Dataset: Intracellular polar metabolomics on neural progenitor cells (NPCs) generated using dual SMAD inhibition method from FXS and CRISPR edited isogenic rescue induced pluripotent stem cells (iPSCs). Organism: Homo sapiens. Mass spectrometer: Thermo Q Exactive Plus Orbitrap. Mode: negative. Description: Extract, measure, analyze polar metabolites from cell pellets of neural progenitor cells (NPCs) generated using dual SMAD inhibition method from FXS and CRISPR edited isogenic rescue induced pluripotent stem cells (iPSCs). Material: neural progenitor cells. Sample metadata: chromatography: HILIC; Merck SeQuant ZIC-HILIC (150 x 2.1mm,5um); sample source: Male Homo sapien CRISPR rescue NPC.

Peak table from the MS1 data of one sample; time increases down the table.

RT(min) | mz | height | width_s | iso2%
6.77 | 367.118 | 1.5e5 | 29 | -
6.77 | 119.049 | 9.4e4 | 13 | -
6.77 | 154.959 | 8.0e4 | 9 | -
6.77 | 242.041 | 7.5e4 | 16 | -
6.78 | 405.105 | 9.1e4 | 12 | -
6.80 | 237.124 | 8.9e5 | 83 | -
6.80 | 133.051 | 8.6e5 | 6 | -
6.80 | 383.123 | 5.9e5 | 12 | 3
6.80 | 77.968 | 4.7e5 | 124 | -
6.80 | 140.985 | 4.4e5 | 62 | -
6.80 | 183.067 | 3.5e5 | 23 | -
6.80 | 202.048 | 3.4e5 | 16 | -
6.80 | 156.056 | 2.5e5 | 23 | -
6.80 | 89.013 | 2.4e5 | 23 | -
6.80 | 204.088 | 2.3e5 | 27 | -
6.80 | 391.155 | 2.2e5 | 13 | -
6.80 | 243.100 | 1.8e5 | 4 | -
6.80 | 413.999 | 1.7e5 | 13 | -
6.80 | 165.018 | 1.6e5 | 63 | -
6.80 | 242.104 | 1.5e5 | 23 | -
6.80 | 227.104 | 1.4e5 | 24 | -
6.80 | 188.093 | 1.3e5 | 30 | -
6.80 | 124.970 | 1.3e5 | 74 | -
6.80 | 223.073 | 1.2e5 | 5 | -
6.80 | 238.108 | 1.1e5 | 65 | -
6.80 | 226.109 | 9.7e4 | 4 | -
6.80 | 238.085 | 9.6e4 | 6 | -
6.80 | 242.068 | 8.3e4 | 4 | -
6.80 | 168.049 | 7.9e4 | 34 | -
6.80 | 231.088 | 7.6e4 | 9 | -
6.82 | 355.034 | 2.5e5 | 13 | -
6.82 | 222.044 | 1.7e5 | 17 | -
6.82 | 174.022 | 9.2e4 | 24 | -
6.82 | 150.055 | 8.4e4 | 17 | -
6.83 | 326.188 | 1.0e5 | 69 | -
6.84 | 149.045 | 4.7e5 | 33 | -
6.84 | 135.044 | 3.8e5 | 34 | -
6.84 | 78.965 | 3.8e5 | 124 | -
6.84 | 163.039 | 1.8e5 | 19 | -
6.84 | 356.028 | 1.3e5 | 12 | -
6.84 | 139.039 | 8.0e4 | 29 | -
6.84 | 358.003 | 7.8e4 | 16 | -
6.87 | 93.033 | 6.1e5 | 106 | -
6.87 | 94.976 | 1.8e5 | 9 | -
6.87 | 126.055 | 9.5e4 | 51 | -
6.87 | 94.970 | 8.6e4 | 6 | -
6.87 | 433.194 | 8.4e4 | 20 | -
6.89 | 91.029 | 7.1e5 | 6 | -
6.89 | 259.130 | 1.4e5 | 19 | -
6.89 | 221.154 | 9.1e4 | 57 | -
6.89 | 157.086 | 8.2e4 | 44 | -
6.89 | 94.950 | 7.6e4 | 24 | -
6.92 | 174.954 | 8.1e5 | 61 | -
6.92 | 121.028 | 2.4e5 | 106 | -
6.92 | 124.006 | 1.7e5 | 67 | -
6.92 | 216.098 | 1.0e5 | 14 | -
6.92 | 143.070 | 8.7e4 | 17 | -
6.94 | 245.043 | 1.6e5 | 13 | -
6.94 | 144.066 | 9.6e4 | 100 | -
6.94 | 233.924 | 3.4e5 | 56 | -
6.96 | 155.946 | 5.1e5 | 63 | -
6.96 | 360.087 | 2.6e5 | 11 | 3
6.96 | 74.992 | 9.4e4 | 7 | -
6.97 | 228.099 | 7.7e4 | 17 | -
6.99 | 207.066 | 8.4e4 | 13 | -
7.01 | 120.065 | 4.3e5 | 125 | -
7.01 | 206.030 | 2.8e5 | 27 | -
7.01 | 166.017 | 2.2e5 | 53 | -
7.01 | 148.014 | 1.3e5 | 108 | -
7.01 | 132.019 | 1.2e5 | 20 | -
7.01 | 332.147 | 8.3e4 | 20 | -
7.03 | 360.131 | 8.8e4 | 13 | -
7.03 | 96.044 | 7.6e4 | 16 | -
7.06 | 96.984 | 2.7e5 | 107 | -
7.06 | 94.976 | 2.0e5 | 16 | -
7.06 | 135.023 | 1.6e5 | 10 | -
7.06 | 348.087 | 2.2e5 | 10 | -
7.08 | 133.051 | 9.1e5 | 10 | -
7.08 | 90.008 | 8.8e5 | 21 | -
7.08 | 122.035 | 7.7e5 | 21 | -
7.08 | 147.067 | 5.9e5 | 16 | -
7.08 | 175.062 | 5.5e5 | 17 | -
7.08 | 172.062 | 5.3e5 | 14 | -
7.08 | 144.056 | 4.9e5 | 13 | -
7.08 | 173.046 | 4.7e5 | 13 | -
7.08 | 160.051 | 4.3e5 | 11 | -
7.08 | 210.078 | 4.3e5 | 10 | -
7.08 | 213.089 | 4.1e5 | 13 | -
7.08 | 146.071 | 3.6e5 | 16 | -
7.08 | 119.024 | 3.5e5 | 11 | -
7.08 | 133.040 | 3.3e5 | 10 | -
7.08 | 177.077 | 3.3e5 | 16 | -
7.08 | 173.082 | 3.3e5 | 16 | -
7.08 | 225.089 | 3.2e5 | 4 | -
7.08 | 146.035 | 3.1e5 | 17 | -
7.08 | 174.066 | 3.1e5 | 6 | -
7.08 | 228.089 | 3.1e5 | 4 | -
7.08 | 116.024 | 2.9e5 | 17 | -
7.08 | 183.067 | 2.8e5 | 13 | -
7.08 | 200.057 | 2.5e5 | 16 | -
